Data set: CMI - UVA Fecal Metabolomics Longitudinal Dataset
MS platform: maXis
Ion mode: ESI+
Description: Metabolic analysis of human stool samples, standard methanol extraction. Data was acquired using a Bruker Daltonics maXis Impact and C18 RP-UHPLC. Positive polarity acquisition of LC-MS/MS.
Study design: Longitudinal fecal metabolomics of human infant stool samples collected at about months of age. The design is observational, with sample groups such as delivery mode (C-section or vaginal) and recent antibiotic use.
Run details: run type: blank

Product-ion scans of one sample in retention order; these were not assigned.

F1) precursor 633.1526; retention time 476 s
139.0086:3 223.0663:7 225.0410:3 225.0645:5 267.0194:3 268.9896:4 285.0176:5 294.2221:4 297.0878:4 299.0693:5 300.0697:3 356.0653:5 357.0592:5 357.3466:3 361.0498:4 371.1024:5 372.0959:6 373.1000:7 374.1014:3 376.8255:3 430.0842:4 633.1499:100

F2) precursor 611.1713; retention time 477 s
123.0430:10 151.0234:14 167.0562:9 190.9999:12 199.1037:10 207.0305:11 222.9420:9 223.0646:35 224.0651:15 225.0422:15 226.0469:17 267.0011:33 268.0052:23 268.9842:18 285.0077:15 299.0610:32 355.0744:45 356.0725:30 357.0646:10 360.0408:11 371.0988:27 609.3602:100

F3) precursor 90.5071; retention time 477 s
74.9967:23 78.9984:21 83.9979:14 88.0046:100

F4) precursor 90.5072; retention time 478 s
88.0048:100

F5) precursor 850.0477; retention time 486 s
85.0299:8 149.1408:6 167.1776:8 176.9877:7 182.0199:7 212.9150:11 216.9549:7 228.9143:7 245.9376:13 291.0184:7 310.7939:7 319.9912:6 337.1054:12 359.9456:6 451.9648:7 527.0253:8 563.9670:7 636.0165:7 655.9786:7 675.9785:12 808.0062:100 809.0106:25

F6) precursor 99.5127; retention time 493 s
78.9993:21 80.9324:6 83.9998:6 84.1013:8 84.9462:7 86.9401:7 88.0040:83 89.0043:10 94.9435:6 97.0105:100 98.0072:34

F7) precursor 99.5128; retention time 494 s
78.9869:6 78.9989:7 79.9971:6 83.9950:5 88.0044:50 92.9482:4 97.0095:100 97.0763:4 98.0082:17

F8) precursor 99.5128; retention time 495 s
78.9999:22 81.9375:3 83.0845:3 88.0042:25 89.0046:10 91.0109:5 96.0148:5 97.0101:100 98.0075:22

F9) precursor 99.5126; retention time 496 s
76.9360:4 78.9917:5 85.9992:3 88.0049:44 89.0008:20 96.0121:4 97.0093:100 97.0633:4 97.0835:5 98.0082:21

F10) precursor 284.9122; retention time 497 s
97.1072:18 115.9644:32 117.9649:17 118.9653:18 148.9657:26 153.1618:14 194.8696:16 210.8853:35 215.8893:20 220.8644:21 233.9041:21 235.8966:17 238.8769:14 243.8836:76 245.8885:14 246.9121:20 251.9081:44 258.8734:25 261.8988:100 263.8929:44 279.9081:72 281.8994:18

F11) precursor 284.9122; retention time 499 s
115.9680:35 117.9580:29 118.9688:84 150.9566:24 192.8772:26 210.8842:73 220.8719:26 222.8766:20 233.8986:27 235.8992:41 238.8794:24 240.8749:28 241.8854:21 243.8835:68 251.9156:27 252.9159:22 253.9075:42 261.8979:85 262.8907:21 263.8895:27 279.9087:100 281.8997:23

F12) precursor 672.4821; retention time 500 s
81.0319:23 87.0436:43 99.0821:25 101.0959:11 108.0861:100 115.0770:37 117.0905:73 133.0841:11 137.1086:29 157.1047:11 166.1289:34 175.1315:25 186.1234:21 195.1506:11 195.8053:12 196.1496:17 214.1359:9 215.1350:9 233.1754:20 505.3366:21 563.3766:22 621.4171:13

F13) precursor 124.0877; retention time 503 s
78.9850:7 80.0285:5 95.0853:5 101.9478:6 105.9572:6 116.9742:6 124.0880:100

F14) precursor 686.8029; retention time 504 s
115.0760:15 118.9656:14 157.0902:13 158.9711:16 174.0374:18 191.0085:15 225.0434:15 262.0059:14 290.1622:21 302.2103:16 319.1751:13 365.1403:17 389.2635:19 415.2253:15 438.2819:22 504.1199:17 525.8287:14 563.3777:15 621.4233:21 668.6541:14 675.4336:14 686.8083:100

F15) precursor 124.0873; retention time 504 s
80.9256:4 101.9503:2 105.8709:4 115.9698:4 116.9664:4 124.0886:100

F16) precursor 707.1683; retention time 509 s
87.0464:7 164.9895:8 190.9998:15 193.0159:9 207.0316:19 223.0615:10 225.0132:8 225.0452:20 283.0239:8 285.0144:16 299.0655:7 301.0593:8 357.0753:12 364.7174:9 365.1411:9 366.3131:8 372.0976:9 383.3641:10 446.1325:8 447.1207:12 703.4953:7 707.1747:100

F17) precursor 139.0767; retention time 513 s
80.9314:5 97.9548:11 98.9610:7 116.9750:9 117.0090:9 119.9539:7 120.0461:6 121.0772:8 139.0760:100

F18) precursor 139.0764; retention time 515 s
81.0703:7 97.0762:4 116.9686:10 139.0777:100

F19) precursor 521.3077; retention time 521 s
109.1001:13 123.1195:9 133.9771:7 156.0065:6 158.9740:7 190.9037:8 195.8746:10 198.0401:6 198.1933:7 202.9301:6 207.0281:7 246.0179:6 299.0643:6 300.0712:5 329.1319:7 413.7361:6 414.9232:6 453.9589:6 462.3496:6 474.3624:5 485.5130:8 521.3085:100

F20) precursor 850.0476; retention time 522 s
175.1353:5 199.1677:6 228.9067:7 236.9604:7 245.2233:5 247.9361:5 265.2616:10 282.2734:5 283.2473:6 299.9276:7 431.9397:5 523.9398:5 655.9769:5 665.6282:16 666.6372:13 675.9814:6 683.6383:24 684.6415:25 685.6371:7 808.0010:100 809.0160:13 850.0576:8

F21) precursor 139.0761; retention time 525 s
78.9305:10 80.9493:8 85.0304:7 94.0449:6 95.0248:10 115.9624:15 116.9732:34 117.9597:8 119.9561:9 122.0266:7 126.9655:5 133.8461:5 139.0782:100

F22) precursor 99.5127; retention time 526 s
79.9992:7 83.9940:8 88.0042:45 88.0252:5 89.0020:11 92.9998:7 97.0094:100 98.0085:34

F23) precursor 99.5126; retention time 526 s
78.9982:8 81.0337:8 88.0045:100 89.0018:34 97.0090:90 98.0070:58

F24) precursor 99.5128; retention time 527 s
83.9991:8 87.9082:8 88.0045:41 89.0014:10 94.0656:5 97.0101:100 98.0076:35

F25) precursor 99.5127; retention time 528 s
76.9326:4 78.9987:28 79.0555:7 83.9976:7 87.0944:8 88.0031:54 88.0256:4 91.1029:4 97.0102:100 97.0342:10 98.0056:23

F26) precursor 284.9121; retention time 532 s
111.0815:10 114.1377:10 115.9662:10 116.9706:35 118.9694:19 174.8634:12 194.9691:10 210.8831:29 228.8933:33 230.8683:14 231.9063:10 233.9068:30 234.9015:12 235.8960:16 243.8798:17 244.8851:10 251.9061:29 261.8954:100 262.9009:21 263.8926:32 279.9085:42 280.9087:19

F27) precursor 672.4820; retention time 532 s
81.0312:35 87.0455:26 99.0805:100 108.0869:76 115.0742:27 117.0910:80 137.1074:44 166.1272:33 167.0376:20 175.1340:88 176.7957:21 186.1309:42 195.1447:41 219.1910:21 233.1768:72 245.1725:17 389.2541:17 447.2794:18 448.2890:21 487.3176:21 505.3447:26 563.3758:20

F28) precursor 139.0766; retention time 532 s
83.0517:9 85.0290:5 97.0647:14 111.0800:12 116.9726:17 117.9686:7 119.9585:6 124.9624:7 139.0769:100

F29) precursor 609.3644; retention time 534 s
99.0788:7 107.0511:7 111.0429:5 126.0263:8 133.1066:5 153.0523:7 165.1672:6 175.1349:5 181.0788:5 212.0278:5 248.9862:5 254.9679:6 255.0155:4 293.1137:7 307.9323:5 365.1283:5 380.2079:5 427.2378:5 470.1894:8 491.3257:5 573.5292:5 609.3588:100

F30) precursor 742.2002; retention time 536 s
87.0448:17 108.0840:24 117.0912:45 149.0465:61 166.1283:23 167.0505:17 175.1326:51 225.0446:48 227.0308:24 239.0957:29 265.0213:22 281.0525:33 285.0109:17 299.0622:100 300.0639:29 301.0634:26 306.2783:17 355.0711:21 359.0340:30 360.0336:19 415.0352:27 686.7950:19

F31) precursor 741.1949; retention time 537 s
99.0826:23 101.1001:13 117.0926:36 147.0650:21 149.0450:48 167.0564:36 175.1337:18 225.0447:37 239.0975:39 267.0029:14 281.0541:49 283.0344:15 299.0632:100 300.0638:20 301.0642:20 344.9740:20 355.0677:13 359.0280:30 360.0334:17 415.0371:15 429.0892:42 503.1119:25

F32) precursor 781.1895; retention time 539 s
99.0810:14 115.0720:13 117.0939:20 167.0522:12 223.0632:17 225.0446:40 227.0433:12 264.2690:14 268.0036:11 281.0501:20 285.0146:25 286.0122:14 299.0685:16 300.0652:35 317.9365:13 355.0770:22 356.0775:14 358.0737:10 373.1033:22 374.0969:12 693.9970:40 781.1974:100

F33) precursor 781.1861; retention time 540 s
117.0929:16 170.9965:14 175.1311:18 243.9381:23 265.2675:15 268.0009:19 268.9880:17 270.1157:21 281.0566:20 282.0487:17 291.2131:15 299.0701:18 300.0605:15 355.0746:23 371.1053:38 372.1075:26 373.0945:16 431.0912:15 510.8418:15 521.5139:18 693.9883:87 781.1869:100

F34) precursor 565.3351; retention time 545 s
111.0411:5 111.1155:5 119.0857:6 139.0354:5 193.0380:5 263.2371:6 264.2707:100 265.2745:17 266.2699:6 279.9705:4 282.2824:32 283.2881:8 284.2831:5 309.3230:10 310.3057:15 349.2415:5 405.0299:5 530.5225:6 547.5560:5 548.5441:11 549.5635:11 565.3391:94

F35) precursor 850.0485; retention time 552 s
76.9336:5 135.9740:5 185.9504:4 223.0756:5 228.9117:6 229.9161:4 235.1636:4 237.9738:6 245.9398:18 246.9205:4 248.9178:7 265.2530:9 283.2716:9 321.9316:7 543.9680:11 563.9661:5 675.9695:10 676.9814:6 807.6979:4 808.0012:100 808.9901:12 809.0341:8

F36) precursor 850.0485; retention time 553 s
94.0627:4 175.9906:11 225.1879:5 228.9101:6 232.9180:5 246.9196:5 247.9319:6 248.9146:6 265.2600:5 283.2637:9 285.0166:6 451.9564:5 543.9695:8 563.9614:6 565.9666:5 655.9786:9 675.9742:7 676.9677:6 807.8152:5 808.0040:100 809.0070:17 809.9647:5

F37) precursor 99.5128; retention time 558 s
79.9955:7 83.9939:5 88.0038:24 89.0001:7 97.0103:100 97.1191:7 98.0043:16

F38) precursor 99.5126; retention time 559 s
79.9967:13 88.0056:49 88.0204:8 89.0028:12 97.0095:100 98.0060:26

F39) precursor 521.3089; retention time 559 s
86.0721:8 91.0597:9 124.0887:9 135.0856:8 150.0473:7 150.9669:6 156.9640:6 167.0557:17 183.0645:7 207.0345:7 212.9830:10 223.0681:11 225.0451:15 236.8681:8 277.1414:9 298.9967:7 299.0661:17 345.9738:10 363.2092:7 475.3032:9 519.3419:10 521.3107:100

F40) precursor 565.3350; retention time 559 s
113.0612:5 153.0914:4 155.0347:8 170.0669:6 195.8767:4 198.9995:5 216.0569:6 234.9005:6 261.8887:6 281.2336:4 282.2786:17 297.8911:4 309.3256:4 310.3101:25 311.3169:14 315.1559:8 327.3428:12 337.1059:5 339.1357:5 509.0129:4 563.3512:5 565.3347:100

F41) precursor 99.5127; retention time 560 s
78.9737:7 78.9988:5 82.9356:10 87.9633:5 88.0049:20 89.0001:12 97.0102:100 98.0045:36

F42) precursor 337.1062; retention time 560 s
75.9474:2 87.0433:4 92.9486:4 97.1021:3 108.0894:4 123.0813:5 135.9175:4 141.0507:4 153.9352:5 191.0055:5 191.0412:4 221.1413:4 223.1002:3 239.0592:2 243.1546:4 267.1376:3 268.2033:3 277.0773:5 305.1773:3 322.2758:4 335.1813:3 337.1059:100

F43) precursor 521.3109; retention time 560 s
97.1039:8 123.0099:5 136.0831:4 137.0967:4 193.0843:5 195.1013:6 209.0323:5 210.0088:4 223.0635:11 225.0399:14 227.0204:8 279.9050:6 299.0608:24 301.0636:4 333.2447:5 343.1893:5 363.1769:5 409.1900:4 415.0495:6 480.2815:4 519.4465:7 521.3104:100

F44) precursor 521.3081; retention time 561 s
111.1192:4 125.1324:4 132.0786:4 152.9762:5 184.0685:4 199.0615:7 223.0779:4 225.0455:10 227.0207:7 266.2618:4 271.1217:6 276.1030:5 283.0319:7 287.1045:8 299.0667:11 300.0602:8 362.0147:4 375.2128:5 455.8462:4 473.3452:4 474.8004:4 521.3067:100

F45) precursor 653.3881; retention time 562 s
89.0631:3 97.1091:3 118.1147:3 138.1313:4 155.0664:5 157.1054:4 159.0979:4 207.0352:4 235.1336:4 251.1337:5 280.2671:5 287.1097:4 298.2849:3 315.1462:7 337.1089:16 372.2064:3 549.2848:3 632.6275:4 636.5892:8 637.5873:4 650.5423:7 653.3892:100

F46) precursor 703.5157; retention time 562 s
81.0325:7 87.0462:29 99.0805:40 108.0868:30 115.0738:35 117.0926:100 137.1082:16 147.1205:9 149.0509:7 157.1247:15 173.1164:8 175.1342:31 181.0855:13 190.9033:8 193.7693:9 207.0318:9 233.1773:11 283.2643:17 380.2534:10 565.3842:7 622.0258:11 669.9738:7

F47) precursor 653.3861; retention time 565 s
108.0854:5 115.0743:5 137.1281:3 165.0885:6 166.1286:4 177.1302:5 189.1658:4 195.1442:4 199.0976:5 214.0550:3 236.0326:3 237.2251:3 288.1573:4 337.1058:33 338.1065:14 339.2905:4 403.1992:3 581.3021:4 650.5488:6 651.4513:5 651.5445:4 653.3881:100

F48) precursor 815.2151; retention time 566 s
137.1066:21 147.0660:34 149.0473:34 167.0574:52 221.0854:26 225.0432:33 239.0964:37 264.2687:38 265.0183:21 266.9975:29 281.0496:29 285.0154:36 286.0057:27 299.0645:36 326.9606:23 355.0723:100 356.0730:40 359.0273:35 415.0397:27 418.9968:24 429.0864:22 813.6462:65

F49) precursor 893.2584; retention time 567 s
149.0459:34 150.0467:20 167.0555:32 223.0667:35 225.0442:34 239.0973:21 265.0258:19 267.0011:40 268.0008:20 269.9708:17 281.0532:28 285.0096:74 299.0643:100 300.0663:18 355.0707:85 356.0679:40 357.0668:21 359.0276:33 371.1013:53 429.0907:36 445.1178:23 446.1207:17

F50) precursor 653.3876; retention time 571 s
150.0709:4 177.0871:3 193.0004:3 206.1976:3 237.1164:3 243.1214:5 247.0198:3 266.2872:5 269.1336:3 277.1141:3 283.2749:3 285.3163:4 337.1078:21 351.7296:3 405.8310:3 419.1969:4 438.2816:3 492.2851:3 636.5875:4 650.4628:3 650.5369:4 653.3837:100

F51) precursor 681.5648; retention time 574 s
98.1050:3 111.0398:3 115.0766:7 124.0446:3 139.0807:2 151.1516:2 165.0888:2 176.9961:3 216.8960:3 218.0428:2 225.0433:2 247.2474:2 309.2834:7 315.1682:2 337.1093:9 347.2292:3 365.1333:16 366.1333:6 517.2716:2 597.9464:5 609.1774:3 681.5666:100

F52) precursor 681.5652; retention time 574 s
86.0982:3 97.0661:4 117.0928:5 118.0961:4 124.1207:3 147.1187:3 162.9708:4 171.0167:5 196.0779:3 198.1430:4 233.0817:3 248.1679:5 268.0042:4 309.2790:5 337.1083:8 338.1085:5 345.0772:3 365.1428:26 366.1460:9 380.9922:3 438.0160:4 681.5644:100

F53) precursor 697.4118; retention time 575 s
79.0665:5 81.0703:7 99.0790:12 108.0876:11 115.0780:8 117.0884:6 155.0255:5 183.0094:5 183.0624:6 185.0810:6 195.0664:5 211.0965:5 225.0818:5 281.1583:6 287.1204:7 299.0626:5 309.2792:14 329.1707:6 333.2001:5 437.2944:6 693.5409:5 697.4172:100

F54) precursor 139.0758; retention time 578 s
95.0472:8 96.9003:6 97.0674:12 102.9594:11 116.9767:10 119.9586:8 121.0335:7 123.0687:9 125.9610:14 139.0771:100

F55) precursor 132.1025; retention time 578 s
86.0952:100 87.0997:12 88.0057:47 90.0017:14 98.0069:17 99.0078:16 107.0136:14 109.0129:22 111.0148:18 117.9582:18 118.9645:11 120.0282:15 121.9714:18 132.1001:77

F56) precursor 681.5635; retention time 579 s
81.0723:4 115.0770:4 149.0425:9 164.1537:3 182.9305:4 190.9939:3 239.0998:6 293.2823:4 309.2842:14 335.2188:4 336.1818:4 337.1056:14 365.1360:28 366.1344:6 367.1403:5 369.3531:8 395.2465:3 418.2443:4 597.9504:6 675.2897:4 678.8138:4 681.5667:100

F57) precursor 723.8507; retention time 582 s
87.0450:18 108.0854:43 115.0751:40 117.0912:100 166.1318:18 174.0702:25 175.1344:45 186.1264:23 233.1760:20 290.1576:21 291.1520:21 357.2036:24 409.2578:19 409.7782:28 440.2093:18 447.2933:18 495.2593:35 496.3258:19 497.3461:18 583.3836:18 607.3894:27 632.9359:18

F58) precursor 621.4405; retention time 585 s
140.9829:17 145.0158:18 167.0374:14 170.9978:30 174.9893:13 182.9779:14 185.0104:30 189.0083:24 197.0621:13 199.0075:18 227.0608:20 248.9158:18 283.2719:14 290.9265:15 337.1678:18 339.1799:100 340.1946:16 341.1768:26 342.1915:20 357.1947:81 393.9804:15 415.9708:15

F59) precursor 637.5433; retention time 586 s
95.0857:6 112.9883:4 153.9930:4 168.9883:4 174.9914:10 177.1080:4 195.0211:4 199.0417:4 204.9002:6 232.9213:6 237.1149:4 264.2701:5 283.2707:5 284.2626:7 285.0804:5 339.1907:5 341.1821:6 346.9864:6 457.3357:5 526.2506:4 635.4720:5 637.5405:100

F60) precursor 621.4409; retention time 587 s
93.0670:18 109.1002:27 118.9838:17 130.9995:24 156.9800:27 170.9962:21 173.0119:23 185.0112:36 187.0060:22 189.0025:41 191.0053:24 213.0427:21 245.9404:32 287.9504:22 339.1849:100 341.1822:56 357.1977:82 358.1971:26 359.1885:21 477.9901:21 540.0419:26 619.4209:24

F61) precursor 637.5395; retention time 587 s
95.0835:4 123.0797:4 125.0717:4 135.1195:4 142.9996:7 171.0079:4 176.9879:4 185.0135:5 187.0059:9 205.0186:6 231.9866:4 263.2004:4 283.2666:14 288.8813:4 293.1497:4 309.2844:8 339.1871:6 340.1793:4 566.2683:4 580.0632:5 622.6121:4 637.5397:100

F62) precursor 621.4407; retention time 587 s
140.9872:22 151.0032:17 170.9969:22 185.0101:46 189.0078:72 198.9964:18 203.0238:18 204.9733:16 205.0164:16 212.9189:20 227.9293:24 228.9138:18 245.9374:21 247.9352:15 265.2543:28 339.1847:100 340.1854:27 341.1895:19 357.1969:85 358.1971:16 359.1919:18 455.9812:26

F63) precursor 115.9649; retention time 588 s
76.9344:31 92.9461:5 115.9632:100
